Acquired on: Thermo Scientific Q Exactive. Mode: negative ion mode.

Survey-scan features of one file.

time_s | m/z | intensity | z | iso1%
264 | 319.140 | 3.4e4 | - | -
264 | 123.964 | 3.1e5 | - | -
264 | 123.057 | 1.4e5 | - | -
264 | 105.955 | 6.6e4 | - | -
264 | 177.092 | 6.2e4 | - | -
264 | 167.071 | 5.0e4 | - | -
264 | 329.161 | 4.7e4 | - | -
264 | 85.004 | 4.5e4 | - | -
264 | 303.181 | 4.3e4 | - | -
264 | 373.187 | 4.3e4 | - | -
264 | 151.076 | 3.5e4 | - | -
264 | 281.098 | 3.4e4 | - | -
264 | 197.082 | 3.3e4 | - | -
264 | 224.166 | 3.1e4 | - | -
265 | 113.061 | 2.7e5 | - | -
265 | 97.066 | 2.1e5 | - | -
265 | 135.971 | 2.1e5 | - | -
265 | 99.045 | 1.5e5 | - | -
265 | 109.041 | 1.4e5 | - | -
265 | 102.020 | 1.1e5 | - | -
265 | 95.025 | 9.8e4 | - | -
265 | 129.019 | 9.1e4 | - | -
265 | 363.202 | 8.4e4 | - | -
265 | 219.087 | 7.3e4 | - | -
265 | 345.155 | 5.4e4 | - | -
265 | 109.030 | 4.5e4 | - | -
265 | 80.965 | 4.3e4 | - | -
265 | 357.192 | 4.2e4 | - | -
265 | 153.031 | 3.9e4 | - | -
265 | 321.192 | 3.6e4 | - | -
265 | 125.036 | 3.5e4 | - | -
265 | 196.025 | 3.5e4 | - | -
265 | 234.150 | 3.3e4 | - | -
265 | 327.181 | 3.2e4 | - | -
266 | 114.056 | 3.3e5 | - | -
266 | 138.988 | 3.2e5 | - | -
266 | 177.077 | 2.0e5 | - | -
266 | 277.129 | 1.8e5 | - | -
266 | 135.045 | 1.7e5 | - | -
266 | 190.036 | 1.6e5 | - | -
266 | 127.040 | 1.4e5 | - | -
266 | 161.082 | 1.2e5 | - | -
266 | 305.161 | 1.2e5 | - | -
266 | 217.108 | 1.2e5 | - | -
266 | 459.327 | 1.1e5 | 1 | 38
266 | 233.103 | 1.1e5 | - | -
266 | 117.069 | 1.0e5 | - | -
266 | 317.160 | 9.8e4 | - | -
266 | 165.030 | 9.3e4 | - | -
266 | 289.129 | 8.9e4 | - | -
266 | 184.098 | 8.8e4 | - | -
266 | 137.991 | 7.9e4 | - | -
266 | 187.003 | 7.9e4 | - | -
266 | 137.061 | 7.3e4 | - | -
266 | 198.954 | 7.2e4 | - | -
266 | 375.202 | 7.0e4 | - | -
266 | 361.187 | 6.9e4 | - | -
266 | 83.001 | 6.8e4 | - | -
266 | 95.050 | 5.9e4 | - | -
266 | 321.155 | 5.8e4 | - | -
266 | 133.992 | 5.8e4 | - | -
266 | 139.015 | 5.6e4 | - | -
266 | 229.108 | 5.5e4 | - | -
266 | 421.244 | 5.0e4 | - | -
266 | 319.176 | 4.9e4 | - | -
266 | 230.103 | 4.7e4 | - | -
266 | 393.213 | 4.2e4 | - | -
266 | 120.987 | 4.1e4 | - | -
266 | 125.014 | 4.0e4 | - | -
266 | 185.093 | 3.9e4 | - | -
266 | 352.213 | 3.8e4 | - | -
266 | 269.139 | 3.8e4 | - | -
266 | 137.072 | 3.8e4 | - | -
266 | 433.244 | 3.8e4 | - | -
266 | 213.113 | 3.7e4 | - | -
266 | 170.082 | 3.6e4 | - | -
266 | 333.192 | 3.5e4 | - | -
266 | 438.198 | 3.4e4 | - | -
266 | 193.025 | 3.3e4 | - | -
266 | 205.004 | 3.3e4 | - | -
266 | 225.113 | 3.3e4 | - | -
266 | 187.107 | 3.3e4 | - | -
266 | 156.075 | 3.2e4 | - | -
266 | 80.917 | 3.2e4 | - | -
266 | 205.108 | 3.1e4 | - | -
266 | 231.124 | 3.1e4 | - | -
266 | 198.075 | 2.7e5 | - | -
266 | 143.991 | 2.2e5 | - | -
266 | 185.082 | 2.1e5 | - | -
266 | 114.936 | 1.7e5 | - | -
266 | 203.092 | 1.2e5 | - | -
266 | 215.051 | 1.2e5 | - | -
266 | 291.145 | 9.6e4 | - | -
266 | 333.156 | 8.2e4 | - | -
266 | 163.024 | 8.0e4 | - | -
266 | 150.921 | 8.0e4 | - | -
266 | 335.171 | 7.2e4 | - | -
266 | 347.171 | 7.0e4 | - | -
266 | 141.056 | 6.7e4 | - | -
266 | 275.114 | 6.4e4 | - | -
266 | 239.060 | 6.3e4 | - | -
266 | 303.145 | 6.2e4 | - | -
266 | 191.092 | 5.8e4 | - | -
266 | 315.145 | 5.8e4 | - | -
266 | 379.197 | 5.7e4 | - | -
266 | 153.092 | 5.2e4 | - | -
266 | 391.197 | 5.1e4 | - | -
266 | 271.119 | 5.0e4 | - | -
266 | 87.020 | 4.9e4 | - | -
266 | 307.140 | 4.7e4 | - | -
266 | 196.011 | 4.6e4 | - | -
266 | 152.035 | 4.5e4 | - | -
266 | 377.218 | 4.4e4 | - | -
266 | 343.176 | 4.3e4 | - | -
266 | 287.150 | 4.2e4 | - | -
266 | 345.192 | 4.1e4 | - | -
266 | 359.171 | 4.0e4 | - | -
266 | 419.229 | 4.0e4 | - | -
266 | 121.014 | 3.9e4 | - | -
266 | 368.156 | 3.7e4 | - | -
266 | 195.103 | 3.6e4 | - | -
266 | 403.234 | 3.6e4 | - | -
266 | 120.976 | 3.6e4 | - | -
266 | 437.239 | 3.5e4 | - | -
266 | 219.124 | 3.5e4 | - | -
266 | 283.155 | 3.4e4 | - | -
266 | 199.009 | 3.3e4 | - | -
266 | 110.976 | 3.3e4 | - | -
266 | 245.139 | 3.3e4 | - | -
266 | 389.218 | 3.2e4 | - | -
267 | 259.119 | 2.8e5 | 1 | 12
267 | 215.092 | 2.2e5 | - | -
267 | 265.075 | 1.5e5 | - | -
267 | 125.004 | 1.4e5 | - | -
267 | 281.108 | 1.1e5 | - | -
267 | 243.124 | 9.2e4 | - | -
267 | 81.953 | 7.4e4 | - | -
267 | 275.150 | 7.3e4 | - | -
267 | 149.024 | 6.6e4 | - | -
267 | 331.176 | 6.4e4 | - | -
267 | 301.166 | 6.0e4 | - | -
267 | 146.025 | 5.9e4 | - | -
267 | 97.030 | 5.9e4 | - | -
267 | 261.134 | 4.6e4 | - | -
267 | 140.987 | 3.3e4 | - | -
267 | 351.166 | 3.3e4 | - | -
267 | 126.012 | 2.1e5 | - | -
267 | 159.887 | 1.4e5 | - | -
267 | 273.134 | 1.1e5 | - | -
267 | 241.108 | 8.7e4 | - | -
267 | 299.150 | 6.0e4 | - | -
267 | 212.060 | 4.9e4 | - | -
267 | 151.051 | 4.8e4 | - | -
267 | 117.078 | 4.8e4 | - | -
267 | 201.049 | 4.7e4 | - | -
267 | 405.213 | 4.4e4 | - | -
267 | 235.119 | 4.3e4 | - | -
267 | 123.045 | 4.0e4 | - | -
267 | 403.197 | 3.4e4 | - | -
267 | 120.020 | 3.4e4 | - | -
267 | 484.240 | 3.4e4 | - | -
267 | 254.107 | 3.2e4 | - | -
267 | 183.037 | 3.2e4 | - | -
268 | 124.052 | 3.4e5 | - | -
268 | 123.964 | 3.1e5 | - | -
268 | 140.964 | 2.2e5 | - | -
268 | 124.984 | 2.2e5 | - | -
268 | 114.936 | 1.7e5 | - | -
268 | 110.025 | 5.4e4 | - | -
268 | 250.145 | 3.7e4 | - | -
268 | 315.181 | 3.3e4 | - | -
268 | 118.968 | 3.3e4 | - | -
269 | 236.096 | 4.6e4 | - | -
269 | 146.908 | 3.6e5 | - | -
269 | 161.885 | 6.0e4 | - | -
269 | 120.035 | 5.8e4 | - | -
270 | 148.906 | 1.6e5 | - | -
272 | 176.984 | 3.7e4 | - | -
273 | 118.030 | 4.0e4 | - | -
274 | 140.964 | 2.9e5 | - | -
274 | 148.906 | 1.3e5 | - | -
275 | 141.071 | 2.9e5 | - | -
275 | 179.919 | 4.5e4 | - | -
276 | 140.963 | 3.0e5 | - | -
276 | 514.672 | 3.7e4 | - | -
277 | 311.975 | 4.1e4 | - | -
279 | 124.052 | 1.9e5 | - | -
279 | 288.014 | 6.8e4 | - | -
279 | 74.024 | 6.1e4 | - | -
279 | 246.003 | 3.4e4 | - | -
279 | 279.233 | 3.4e4 | - | -
279 | 158.939 | 2.5e5 | - | -
279 | 525.665 | 6.7e4 | - | -
279 | 142.925 | 3.2e4 | - | -
279 | 418.000 | 3.1e4 | - | -
279 | 269.964 | 3.1e4 | - | -
280 | 83.050 | 3.3e4 | - | -
280 | 310.996 | 3.2e4 | - | -
280 | 161.936 | 3.3e4 | - | -
281 | 182.921 | 1.5e5 | - | -
282 | 105.961 | 5.5e4 | - | -
283 | 141.070 | 3.0e5 | - | -
283 | 124.052 | 1.7e5 | - | -
283 | 160.935 | 2.4e5 | - | -
283 | 222.135 | 1.4e5 | - | -
284 | 513.665 | 4.4e4 | - | -
285 | 123.963 | 1.0e5 | - | -
285 | 116.032 | 8.4e4 | - | -
286 | 182.921 | 1.6e5 | - | -
286 | 159.939 | 8.3e4 | - | -
286 | 501.665 | 3.4e4 | - | -
287 | 140.964 | 3.0e5 | - | -
287 | 238.095 | 6.3e4 | - | -
287 | 120.987 | 3.4e4 | - | -
288 | 310.091 | 9.6e4 | - | -
288 | 146.046 | 8.5e4 | - | -
288 | 83.001 | 4.2e4 | - | -
290 | 204.970 | 4.8e4 | - | -
291 | 184.995 | 4.0e4 | - | -
292 | 141.071 | 2.9e5 | - | -
292 | 121.072 | 3.7e4 | - | -
293 | 182.921 | 1.5e5 | - | -
294 | 140.964 | 2.6e5 | - | -
294 | 91.031 | 3.6e4 | - | -
295 | 182.921 | 1.5e5 | - | -
295 | 137.061 | 3.1e4 | - | -
295 | 120.987 | 3.9e4 | - | -
295 | 103.025 | 3.4e4 | - | -
296 | 148.906 | 9.9e4 | - | -
297 | 182.921 | 1.5e5 | - | -
298 | 204.970 | 4.6e4 | - | -
300 | 246.056 | 5.2e4 | - | -
300 | 91.031 | 4.1e4 | - | -
303 | 261.067 | 6.0e4 | - | -
303 | 204.970 | 4.5e4 | - | -
303 | 274.068 | 4.9e4 | - | -
304 | 113.989 | 3.2e4 | - | -
304 | 83.050 | 3.3e4 | - | -
305 | 293.176 | 1.5e5 | 1 | 17
305 | 213.015 | 6.7e4 | - | -
306 | 140.964 | 2.0e5 | - | -
306 | 185.158 | 8.0e4 | - | -
306 | 299.069 | 3.6e4 | - | -
306 | 171.958 | 2.0e5 | - | -
306 | 182.921 | 1.6e5 | - | -
306 | 184.919 | 7.5e4 | - | -
306 | 108.030 | 4.4e4 | - | -
307 | 475.133 | 6.6e4 | - | -
307 | 212.068 | 4.6e4 | - | -
307 | 91.031 | 4.6e4 | - | -
307 | 409.103 | 4.6e4 | - | -
307 | 371.160 | 3.6e5 | - | -
307 | 154.062 | 2.7e5 | - | -
307 | 185.156 | 9.6e4 | - | -
307 | 245.103 | 8.4e4 | - | -
307 | 213.150 | 7.4e4 | - | -
307 | 92.063 | 4.0e4 | - | -
307 | 461.149 | 3.7e4 | - | -
307 | 365.182 | 3.2e4 | - | -
307 | 205.051 | 3.1e4 | - | -
308 | 140.963 | 3.5e5 | - | -
308 | 195.051 | 3.1e5 | - | -
308 | 100.031 | 1.1e5 | - | -
308 | 184.995 | 1.0e5 | - | -
308 | 83.050 | 4.1e4 | - | -
308 | 152.047 | 3.9e4 | - | -
308 | 564.233 | 3.7e4 | - | -
308 | 122.045 | 3.2e4 | - | -
309 | 75.000 | 8.0e4 | - | -
309 | 257.139 | 5.7e4 | - | -
309 | 166.062 | 5.6e4 | - | -
309 | 117.929 | 5.5e4 | - | -
309 | 148.052 | 4.5e4 | - | -
309 | 231.082 | 3.7e4 | - | -
309 | 132.819 | 3.1e4 | - | -
309 | 211.073 | 2.5e5 | - | -
309 | 242.176 | 2.0e5 | - | -
309 | 131.045 | 9.8e4 | - | -
309 | 179.056 | 6.5e4 | - | -
309 | 91.031 | 6.3e4 | - | -
309 | 181.072 | 5.5e4 | - | -
310 | 289.050 | 1.9e5 | - | -
310 | 130.051 | 7.6e4 | - | -
310 | 381.150 | 7.2e4 | - | -
310 | 222.047 | 7.2e4 | - | -
310 | 288.054 | 6.5e4 | - | -
310 | 156.027 | 6.4e4 | - | -
310 | 373.125 | 4.5e4 | - | -
310 | 331.097 | 4.1e4 | - | -
310 | 197.808 | 3.9e4 | - | -
310 | 212.835 | 3.5e4 | - | -
310 | 351.166 | 3.4e4 | - | -
310 | 219.037 | 3.4e4 | - | -
310 | 100.023 | 3.3e4 | - | -
310 | 195.811 | 3.3e4 | - | -
310 | 193.062 | 3.1e4 | - | -
310 | 90.019 | 3.4e5 | - | -
310 | 247.068 | 2.9e5 | - | -
310 | 378.142 | 2.8e5 | - | -
310 | 114.936 | 2.6e5 | - | -
310 | 89.043 | 2.1e5 | - | -
310 | 220.050 | 2.1e5 | - | -
310 | 565.229 | 1.9e5 | - | -
310 | 147.030 | 1.2e5 | - | -
310 | 244.094 | 1.2e5 | - | -
310 | 118.970 | 1.1e5 | - | -
310 | 377.146 | 7.1e4 | - | -
310 | 377.130 | 6.8e4 | - | -
310 | 285.001 | 6.8e4 | - | -
310 | 195.077 | 6.4e4 | - | -
310 | 243.082 | 5.3e4 | - | -
310 | 192.958 | 4.7e4 | - | -
310 | 77.015 | 4.7e4 | - | -
310 | 485.634 | 4.1e4 | - | -
310 | 183.069 | 3.4e4 | - | -
310 | 361.187 | 3.3e4 | - | -
311 | 136.862 | 1.6e5 | - | -
311 | 143.023 | 1.5e5 | - | -
311 | 327.100 | 1.4e5 | - | -
311 | 138.860 | 1.2e5 | - | -
311 | 87.027 | 5.4e4 | - | -
311 | 115.004 | 5.4e4 | - | -
311 | 349.187 | 4.4e4 | - | -
311 | 223.799 | 4.2e4 | - | -
311 | 73.020 | 3.1e4 | - | -
312 | 250.076 | 1.3e5 | - | -
312 | 267.079 | 8.3e4 | - | -
312 | 145.014 | 7.6e4 | - | -
312 | 83.001 | 6.9e4 | - | -
312 | 247.946 | 6.3e4 | - | -
312 | 117.038 | 5.9e4 | - | -
312 | 123.858 | 5.6e4 | - | -
312 | 210.076 | 5.5e4 | - | -
312 | 221.800 | 5.1e4 | - | -
312 | 125.018 | 3.4e4 | - | -
312 | 416.142 | 3.2e4 | - | -
313 | 182.922 | 1.3e5 | - | -
313 | 183.060 | 9.2e4 | - | -
313 | 267.999 | 5.8e4 | - | -
313 | 170.082 | 3.4e4 | - | -
313 | 218.103 | 3.2e4 | - | -
313 | 124.906 | 9.0e4 | - | -
313 | 184.996 | 7.5e4 | - | -
313 | 83.001 | 6.1e4 | - | -
313 | 247.948 | 4.5e4 | - | -
313 | 169.051 | 4.2e4 | - | -
313 | 163.908 | 3.3e4 | - | -
313 | 92.006 | 3.2e4 | - | -
313 | 139.020 | 3.1e4 | - | -
314 | 253.086 | 1.0e5 | - | -
314 | 352.046 | 4.1e4 | - | -
314 | 216.099 | 3.7e4 | - | -
314 | 185.157 | 1.0e5 | - | -
314 | 245.103 | 8.9e4 | - | -
314 | 248.198 | 5.5e4 | - | -
315 | 123.946 | 5.3e4 | - | -
316 | 251.071 | 9.7e4 | - | -
316 | 225.027 | 4.0e4 | - | -
316 | 185.046 | 3.3e4 | - | -
316 | 116.935 | 1.3e5 | - | -
316 | 134.036 | 3.7e4 | - | -
317 | 179.038 | 1.7e5 | - | -
317 | 173.956 | 8.4e4 | - | -
317 | 185.157 | 4.7e4 | - | -
317 | 84.022 | 3.8e4 | - | -
319 | 185.082 | 1.9e5 | - | -
319 | 387.026 | 5.6e4 | - | -
319 | 189.077 | 4.9e4 | - | -
319 | 123.947 | 4.4e4 | - | -
319 | 214.833 | 3.2e4 | - | -
320 | 103.004 | 3.0e5 | - | -
320 | 105.955 | 7.0e4 | - | -
320 | 83.050 | 3.6e4 | - | -
322 | 127.001 | 1.9e5 | - | -
322 | 125.855 | 3.3e4 | - | -
322 | 157.872 | 1.7e5 | - | -
322 | 220.996 | 6.0e4 | - | -
322 | 72.993 | 5.4e4 | - | -
322 | 173.118 | 3.5e4 | - | -
322 | 123.989 | 3.2e4 | - | -
323 | 226.801 | 5.1e4 | - | -
323 | 381.009 | 3.7e4 | - | -
323 | 92.975 | 1.8e5 | - | -
323 | 328.984 | 8.5e4 | - | -
323 | 345.016 | 5.5e4 | - | -
324 | 96.970 | 1.1e5 | - | -
324 | 94.972 | 6.8e4 | - | -
324 | 127.015 | 3.3e4 | - | -
325 | 157.871 | 9.6e4 | - | -
325 | 134.867 | 7.7e4 | - | -
325 | 159.869 | 7.0e4 | - | -
325 | 74.024 | 4.6e4 | - | -
326 | 123.858 | 4.4e4 | - | -
326 | 188.056 | 1.7e5 | - | -
326 | 182.921 | 1.5e5 | - | -
326 | 286.974 | 6.6e4 | - | -
327 | 246.981 | 1.9e5 | - | -
327 | 172.958 | 1.5e5 | - | -
327 | 299.006 | 1.4e5 | - | -
327 | 175.061 | 1.1e5 | - | -
